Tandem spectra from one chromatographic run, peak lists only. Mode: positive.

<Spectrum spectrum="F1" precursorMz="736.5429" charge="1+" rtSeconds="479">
<moz>57.071 74.097 90.977 158.963 220.997 226.951 327.079 383.139 439.205 495.266 551.325 607.389</moz>
<rel>13 100 2 1 4 3 2 4 6 10 5 4</rel>
</Spectrum>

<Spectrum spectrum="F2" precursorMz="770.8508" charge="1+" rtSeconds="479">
<moz>90.977 158.964 226.951 294.938 303.310 362.925 430.910</moz>
<rel>58 53 100 4 2 11 2</rel>
</Spectrum>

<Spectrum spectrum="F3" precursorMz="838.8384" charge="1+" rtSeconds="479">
<moz>90.977 158.964 226.951 226.973 294.938 362.926 430.914</moz>
<rel>48 49 100 1 5 20 5</rel>
</Spectrum>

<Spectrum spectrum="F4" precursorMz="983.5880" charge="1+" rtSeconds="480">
<moz>69.989 85.029 92.084 179.154 226.951 303.327 405.134 534.207 595.094 645.342 673.374 721.516 759.162 811.156 915.602</moz>
<rel>5 8 6 6 12 22 10 5 6 25 15 11 7 6 100</rel>
</Spectrum>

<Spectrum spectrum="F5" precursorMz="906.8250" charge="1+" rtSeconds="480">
<moz>90.977 158.964 226.951 294.939 303.330 362.926 430.913</moz>
<rel>42 45 100 5 2 24 8</rel>
</Spectrum>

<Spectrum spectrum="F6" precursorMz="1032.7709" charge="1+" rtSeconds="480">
<moz>80.948 89.910 90.977 149.018 158.964 160.796 216.923 226.951 255.963 294.937 303.324 342.330 352.897 362.926 420.885 430.913 488.869 696.301 722.456 948.761</moz>
<rel>20 3 42 5 41 3 57 100 3 5 16 3 35 14 26 11 5 3 6 3</rel>
</Spectrum>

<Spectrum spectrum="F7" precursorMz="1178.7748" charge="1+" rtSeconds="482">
<moz>90.977 158.964 217.811 217.838 226.951 294.938 303.316 362.926 430.913 498.901 566.887</moz>
<rel>25 38 2 5 100 5 1 29 31 6 3</rel>
</Spectrum>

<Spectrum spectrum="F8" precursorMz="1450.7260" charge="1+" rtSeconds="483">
<moz>158.964 226.951 294.939 362.874 362.926 430.913 498.900 566.888 634.876 702.859 770.852</moz>
<rel>29 100 6 1 30 35 13 13 8 4 2</rel>
</Spectrum>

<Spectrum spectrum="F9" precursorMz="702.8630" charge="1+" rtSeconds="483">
<moz>90.977 158.964 226.951 226.972 294.939 362.926</moz>
<rel>65 58 100 2 2 6</rel>
</Spectrum>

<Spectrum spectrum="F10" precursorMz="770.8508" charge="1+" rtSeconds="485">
<moz>90.977 158.964 226.951 294.938 303.342 362.926 430.913</moz>
<rel>60 55 100 2 1 9 2</rel>
</Spectrum>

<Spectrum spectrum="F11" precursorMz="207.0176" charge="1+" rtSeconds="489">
<moz>74.938 83.061 84.946 102.956 107.061 115.964 116.972 124.087 133.975 138.980 142.975 148.087 149.090 156.991 165.114 165.991 166.097 184.001</moz>
<rel>1 2 2 2 1 100 10 3 53 2 3 2 1 7 7 3 2 13</rel>
</Spectrum>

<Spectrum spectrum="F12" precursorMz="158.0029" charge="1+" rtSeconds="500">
<moz>72.081 75.936 78.998 97.008 106.992 113.060 120.024 125.003 129.979 130.007 134.972 148.019</moz>
<rel>5 1 10 36 24 5 2 100 1 1 2 4</rel>
</Spectrum>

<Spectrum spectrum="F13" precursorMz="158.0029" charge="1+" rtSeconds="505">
<moz>72.081 78.998 97.008 106.992 113.060 120.023 125.003 130.008 148.019</moz>
<rel>3 9 35 23 4 1 100 2 3</rel>
</Spectrum>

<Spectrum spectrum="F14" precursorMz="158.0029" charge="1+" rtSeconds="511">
<moz>72.081 78.998 97.008 106.992 113.060 120.024 125.003 148.019</moz>
<rel>3 10 37 23 3 2 100 4</rel>
</Spectrum>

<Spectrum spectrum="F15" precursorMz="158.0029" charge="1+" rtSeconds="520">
<moz>72.081 78.998 97.008 106.992 113.060 120.024 125.003 148.018</moz>
<rel>4 9 37 24 3 1 100 4</rel>
</Spectrum>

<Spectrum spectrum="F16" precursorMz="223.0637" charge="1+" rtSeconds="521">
<moz>91.058 93.915 99.587 103.262 155.424</moz>
<rel>100 68 77 65 73</rel>
</Spectrum>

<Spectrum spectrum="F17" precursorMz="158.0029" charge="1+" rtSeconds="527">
<moz>72.081 78.998 97.008 106.992 113.060 125.003 148.018</moz>
<rel>4 8 34 23 2 100 3</rel>
</Spectrum>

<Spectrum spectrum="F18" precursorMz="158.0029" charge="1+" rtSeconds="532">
<moz>57.034 60.987 72.081 78.998 97.008 106.992 113.060 125.003 148.019</moz>
<rel>1 1 3 7 35 22 4 100 3</rel>
</Spectrum>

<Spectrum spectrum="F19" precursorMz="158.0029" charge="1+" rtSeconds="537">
<moz>72.081 78.998 95.050 97.008 106.992 113.060 120.024 125.003 148.018</moz>
<rel>4 9 1 34 23 4 1 100 3</rel>
</Spectrum>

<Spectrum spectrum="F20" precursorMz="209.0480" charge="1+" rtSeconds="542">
<moz>162.904 181.135 209.048</moz>
<rel>82 80 100</rel>
</Spectrum>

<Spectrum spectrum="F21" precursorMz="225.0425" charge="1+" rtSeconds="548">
<moz>50.339 59.042 59.656 211.010 222.577 225.042</moz>
<rel>3 3 3 4 14 100</rel>
</Spectrum>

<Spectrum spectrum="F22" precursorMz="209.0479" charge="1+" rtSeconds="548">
<moz>109.922 158.868 192.982 209.048</moz>
<rel>20 22 32 100</rel>
</Spectrum>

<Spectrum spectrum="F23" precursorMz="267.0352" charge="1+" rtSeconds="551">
<moz>73.047 91.058 100.129 179.896 224.770 224.793 229.001 252.981 267.032</moz>
<rel>56 100 9 11 14 21 36 19 18</rel>
</Spectrum>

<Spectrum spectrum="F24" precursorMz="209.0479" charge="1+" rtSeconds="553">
<moz>125.082 137.015 209.048</moz>
<rel>35 21 100</rel>
</Spectrum>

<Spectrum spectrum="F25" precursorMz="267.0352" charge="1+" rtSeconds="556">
<moz>73.047 73.052 91.058 161.890 189.106 224.771 224.792 227.022 229.001 252.982 265.020</moz>
<rel>56 10 100 7 6 10 12 10 20 14 11</rel>
</Spectrum>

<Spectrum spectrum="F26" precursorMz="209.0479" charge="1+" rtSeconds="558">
<moz>64.016 125.083 192.036 209.048</moz>
<rel>30 41 27 100</rel>
</Spectrum>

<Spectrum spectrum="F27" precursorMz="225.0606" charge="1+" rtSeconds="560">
<moz>128.055 142.024</moz>
<rel>93 100</rel>
</Spectrum>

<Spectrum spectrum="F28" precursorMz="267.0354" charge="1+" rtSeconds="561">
<moz>73.047 84.038 91.058 91.970 125.136 224.779 224.801 229.002 252.983 265.020 267.032</moz>
<rel>65 8 100 8 9 19 10 24 26 16 15</rel>
</Spectrum>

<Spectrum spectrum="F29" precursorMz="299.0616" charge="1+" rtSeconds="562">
<moz>73.047 91.057 224.771 224.793 268.997 285.028 299.062</moz>
<rel>12 29 12 16 21 94 100</rel>
</Spectrum>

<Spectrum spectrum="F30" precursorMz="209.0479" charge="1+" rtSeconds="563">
<moz>77.941 125.082 209.047</moz>
<rel>25 49 100</rel>
</Spectrum>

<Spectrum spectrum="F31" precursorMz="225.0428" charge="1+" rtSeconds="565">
<moz>66.015 75.044 82.013 225.042</moz>
<rel>5 4 4 100</rel>
</Spectrum>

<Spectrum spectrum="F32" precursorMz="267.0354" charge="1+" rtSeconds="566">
<moz>55.972 60.901 73.047 85.866 89.008 91.058 98.011 224.778 227.021 229.001 252.984 265.022 267.033</moz>
<rel>7 8 50 7 8 100 7 13 10 21 26 9 9</rel>
</Spectrum>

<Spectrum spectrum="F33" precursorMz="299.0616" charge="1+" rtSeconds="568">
<moz>73.048 87.022 91.058 93.054 224.783 253.005 268.996 285.028 299.061</moz>
<rel>11 9 20 12 24 9 30 100 82</rel>
</Spectrum>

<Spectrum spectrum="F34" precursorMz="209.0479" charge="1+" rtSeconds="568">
<moz>79.978 91.058 103.900 125.082 209.048</moz>
<rel>23 30 23 32 100</rel>
</Spectrum>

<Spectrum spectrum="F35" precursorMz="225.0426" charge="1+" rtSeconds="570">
<moz>74.945 129.066 136.857 197.129 225.042</moz>
<rel>4 5 4 4 100</rel>
</Spectrum>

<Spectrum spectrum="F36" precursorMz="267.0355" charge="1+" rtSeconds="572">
<moz>73.047 73.079 91.058 144.157 224.775 227.023 229.002 252.983 265.019 267.032</moz>
<rel>60 9 100 9 16 13 19 22 18 16</rel>
</Spectrum>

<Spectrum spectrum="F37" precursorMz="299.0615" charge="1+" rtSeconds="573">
<moz>73.047 86.072 91.058 130.903 186.140 212.988 224.775 227.042 268.996 285.028 299.061</moz>
<rel>22 9 36 10 11 12 19 14 29 99 100</rel>
</Spectrum>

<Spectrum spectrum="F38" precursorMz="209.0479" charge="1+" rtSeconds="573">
<moz>98.037 125.082 142.051 209.047</moz>
<rel>28 53 33 100</rel>
</Spectrum>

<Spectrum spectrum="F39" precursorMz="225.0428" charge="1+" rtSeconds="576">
<moz>90.950 209.030 225.042</moz>
<rel>5 6 100</rel>
</Spectrum>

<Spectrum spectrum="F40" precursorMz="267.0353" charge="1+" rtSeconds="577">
<moz>73.047 91.058 160.137 224.778 227.022 229.002 252.984 265.019 267.032</moz>
<rel>54 100 7 10 12 20 14 13 14</rel>
</Spectrum>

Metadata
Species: Bacillus subtilis
Mass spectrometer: Q Exactive HF
Study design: Bacillus subtilis and Escherichia coli cultures were exposed to a pool of four xenobiotics (sulfamethoxazole, sulfadimethoxine, cyproconazole, asulam) to look for biotransformation products. Samples were taken over a time course, with a control run at each time point.
Preparation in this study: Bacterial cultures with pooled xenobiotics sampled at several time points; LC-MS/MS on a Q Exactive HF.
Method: Q Exactive HF
Time: time point 6
Dataset: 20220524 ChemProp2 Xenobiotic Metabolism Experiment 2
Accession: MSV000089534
